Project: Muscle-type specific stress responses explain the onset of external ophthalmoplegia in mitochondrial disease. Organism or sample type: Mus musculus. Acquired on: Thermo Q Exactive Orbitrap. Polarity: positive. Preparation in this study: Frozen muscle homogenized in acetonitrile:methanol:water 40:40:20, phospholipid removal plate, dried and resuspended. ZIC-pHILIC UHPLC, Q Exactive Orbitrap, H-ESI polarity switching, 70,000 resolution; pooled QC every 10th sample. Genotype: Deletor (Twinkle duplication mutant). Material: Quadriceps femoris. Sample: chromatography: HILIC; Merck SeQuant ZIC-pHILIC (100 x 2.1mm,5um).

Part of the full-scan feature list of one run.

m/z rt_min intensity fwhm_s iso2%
358.968 4.35 2.2e5 14 -
432.046 4.35 1.9e5 20 -
454.028 4.35 1.9e5 19 -
442.976 4.35 1.6e5 15 -
218.046 4.35 1.5e5 19 -
184.097 4.37 2.1e6 18 -
304.074 4.37 1.1e6 20 -
380.976 4.37 4.7e5 21 -
286.064 4.37 4.4e5 19 -
175.108 4.37 4.3e5 15 -
196.064 4.37 4.0e5 14 -
246.115 4.37 3.5e5 19 -
72.081 4.37 3.5e5 9 -
179.118 4.37 3.3e5 18 -
329.005 4.37 1.8e5 68 -
253.128 4.37 1.7e5 12 -
275.110 4.37 1.6e5 16 -
526.958 4.37 1.6e5 15 -
140.082 4.37 1.5e5 21 -
74.097 4.39 2.2e6 6 -
134.027 4.39 1.7e6 15 -
231.022 4.39 1.5e6 18 -
191.029 4.39 1.1e6 15 -
194.085 4.39 6.5e5 57 -
277.184 4.39 5.4e5 15 -
128.948 4.39 4.5e5 18 -
129.055 4.39 3.8e5 18 -
156.999 4.39 3.8e5 11 -
169.047 4.39 2.9e5 18 -
123.117 4.39 1.9e5 41 -
98.024 4.39 1.6e5 8 -
610.940 4.39 1.6e5 11 -
128.071 4.41 2.1e5 34 -
216.067 4.41 1.7e5 13 -
296.993 4.43 1.2e6 20 -
253.004 4.43 9.9e5 14 -
318.975 4.43 8.3e5 21 -
359.069 4.43 2.4e5 11 -
275.011 4.43 2.3e5 21 -
182.081 4.43 2.0e5 20 -
416.212 4.43 1.5e5 22 -
240.143 4.43 1.5e5 40 -
410.039 4.43 1.5e5 19 -
86.096 4.45 1.2e6 25 -
402.958 4.45 4.2e5 18 -
309.184 4.45 2.6e5 26 -
217.108 4.45 2.4e5 44 -
260.149 4.45 2.2e5 13 -
231.084 4.45 1.5e5 14 -
234.077 4.47 1.6e6 33 -
287.117 4.47 7.7e5 34 -
214.091 4.47 4.2e5 49 -
384.295 4.47 1.9e5 22 -
183.102 4.47 1.6e5 42 -
162.113 4.49 2.7e5 16 -
157.058 4.49 2.6e5 11 -
216.022 4.53 1.6e5 18 -
295.140 4.55 1.0e6 21 -
182.048 4.55 3.0e5 20 -
257.113 4.55 2.5e5 14 -
326.254 4.55 1.8e5 50 -
72.081 4.57 4.2e5 7 -
269.101 4.57 1.9e5 14 -
144.066 4.58 4.7e5 28 -
128.958 4.58 4.0e5 27 -
274.165 4.58 3.5e5 19 -
132.066 4.60 6.0e5 25 -
281.295 4.60 1.9e5 34 -
148.074 4.60 1.6e5 14 -
82.053 4.62 1.8e6 23 -
59.061 4.62 8.4e5 83 -
162.076 4.62 5.9e5 33 -
323.121 4.62 4.5e5 23 -
176.030 4.62 2.1e5 21 -
209.154 4.62 1.6e5 72 -
239.139 4.64 8.8e5 76 -
222.113 4.64 4.6e5 90 -
139.073 4.64 4.0e5 9 -
112.039 4.64 4.0e5 8 -
172.116 4.64 2.3e5 60 -
70.065 4.64 2.0e5 13 -
156.954 4.64 1.9e5 14 -
196.947 4.64 1.7e5 12 -
99.055 4.66 3.2e5 12 -
74.096 4.68 2.7e6 18 -
339.082 4.72 5.8e5 14 -
207.113 4.72 3.0e5 15 -
149.092 4.72 2.5e5 14 -
258.108 4.72 2.3e5 14 -
212.033 4.72 1.8e5 55 -
317.100 4.74 9.6e5 13 -
184.170 4.74 7.0e5 33 -
128.949 4.74 5.0e5 26 -
173.129 4.74 3.0e5 16 -
132.077 4.74 2.8e5 63 -
124.112 4.76 2.0e6 13 -
255.145 4.78 7.3e5 30 -
205.118 4.78 2.5e5 29 -
178.053 4.80 2.3e5 17 -
139.050 4.82 3.0e6 12 -
